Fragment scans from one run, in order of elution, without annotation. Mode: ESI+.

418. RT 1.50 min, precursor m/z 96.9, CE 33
25-100%:
95.9	97.0

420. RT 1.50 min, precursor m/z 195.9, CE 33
25-100%:
163.8
0-25%:
89.0	132.9	134.0	150.3	151.1	160.9	163.0	168.1	177.1	178.1	179.0	181.7

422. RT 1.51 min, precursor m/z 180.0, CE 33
25-100%:
133.0	134.0	162.9
0-25%:
117.1	123.0	131.9	135.0	136.0	137.1	138.1	145.0	147.0	148.1	149.2	150.1	151.0	152.1	161.0	161.9	180.0

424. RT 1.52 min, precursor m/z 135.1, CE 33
25-100%:
88.9
0-25%:
135.0

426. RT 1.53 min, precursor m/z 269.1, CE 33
25-100%:
135.1
0-25%:
89.0

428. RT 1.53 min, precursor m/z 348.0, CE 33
25-100%:
135.9	330.1
0-25%:
118.9	137.0	153.1	213.1	250.2	268.1	331.2

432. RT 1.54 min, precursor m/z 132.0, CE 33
25-100%:
85.9
0-25%:
132.0

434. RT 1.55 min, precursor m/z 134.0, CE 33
25-100%:
86.9	87.9	134.0
0-25%:
85.9	89.0

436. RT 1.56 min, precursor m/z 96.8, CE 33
25-100%:
97.0
0-25%:
68.9

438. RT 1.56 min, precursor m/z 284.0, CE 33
25-100%:
152.0

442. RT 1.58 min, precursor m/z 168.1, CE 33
25-100%:
151.0
0-25%:
134.9

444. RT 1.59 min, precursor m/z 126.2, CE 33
25-100%:
108.8
0-25%:
126.0

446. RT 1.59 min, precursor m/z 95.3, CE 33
25-100%:
94.9
0-25%:
66.8

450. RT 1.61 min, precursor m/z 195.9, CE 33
25-100%:
163.9
0-25%:
133.0	134.0	135.0	136.0	149.2	150.0	163.0	167.1	177.1	178.1	179.2	181.8

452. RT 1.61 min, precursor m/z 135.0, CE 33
25-100%:
89.0
0-25%:
135.0

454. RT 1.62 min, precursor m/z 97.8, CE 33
25-100%:
97.9
0-25%:
69.0	70.0

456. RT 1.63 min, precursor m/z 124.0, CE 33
25-100%:
107.0	123.9
0-25%:
56.9	67.9	78.9	81.0	94.9	105.1	106.2

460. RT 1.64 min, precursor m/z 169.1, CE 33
25-100%:
152.0
0-25%:
101.9	123.0	141.0	151.0

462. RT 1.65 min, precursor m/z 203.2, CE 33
25-100%:
86.0
0-25%:
87.0	101.8	157.0	157.9	167.0	168.1	171.0	175.0	184.1	185.0	186.1

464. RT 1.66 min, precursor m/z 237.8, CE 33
25-100%:
71.9	185.0	213.2
0-25%:
73.0	84.1	86.1	87.9	101.1	129.1	129.9	133.1	147.1	186.3	191.0	204.9	206.3	209.3	214.0	219.0	220.0	221.0	226.1	228.8

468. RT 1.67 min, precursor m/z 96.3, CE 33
25-100%:
55.0	66.9	69.0

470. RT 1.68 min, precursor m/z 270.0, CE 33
25-100%:
253.0
0-25%:
251.1

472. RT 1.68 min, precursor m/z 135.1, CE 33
25-100%:
88.9
0-25%:
135.0

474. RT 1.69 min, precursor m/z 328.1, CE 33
25-100%:
149.0	292.9	310.7
0-25%:
102.9	131.0	166.1	292.1	309.3

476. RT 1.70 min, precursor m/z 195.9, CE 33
25-100%:
163.9
0-25%:
89.0	135.1	161.0	162.9	167.1	177.1	178.1	179.1	181.6

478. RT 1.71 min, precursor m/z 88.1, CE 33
25-100%:
87.9
0-25%:
71.0

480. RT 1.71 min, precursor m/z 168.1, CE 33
25-100%:
150.5	151.1
0-25%:
121.1	122.0	123.0	134.9	137.0	139.0	140.0	149.0	152.9

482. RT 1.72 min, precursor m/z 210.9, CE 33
25-100%:
192.9
0-25%:
88.0	122.1	164.0	174.9	178.0	193.9	195.9

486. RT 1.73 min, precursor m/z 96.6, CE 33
25-100%:
96.9
0-25%:
68.9

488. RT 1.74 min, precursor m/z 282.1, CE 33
25-100%:
228.9	246.9
0-25%:
84.9	136.0	144.9	151.0	163.0	171.1	180.1	195.1	206.1	206.9	211.0	245.5	263.2	264.2

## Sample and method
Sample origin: Nicotiana tabacum
Sample: method: LC-MS positive ion mode, Thermo LTQ; strain: White Burley; material: leaf
Title: M-CMV infected Nicotiana tabacum
Repository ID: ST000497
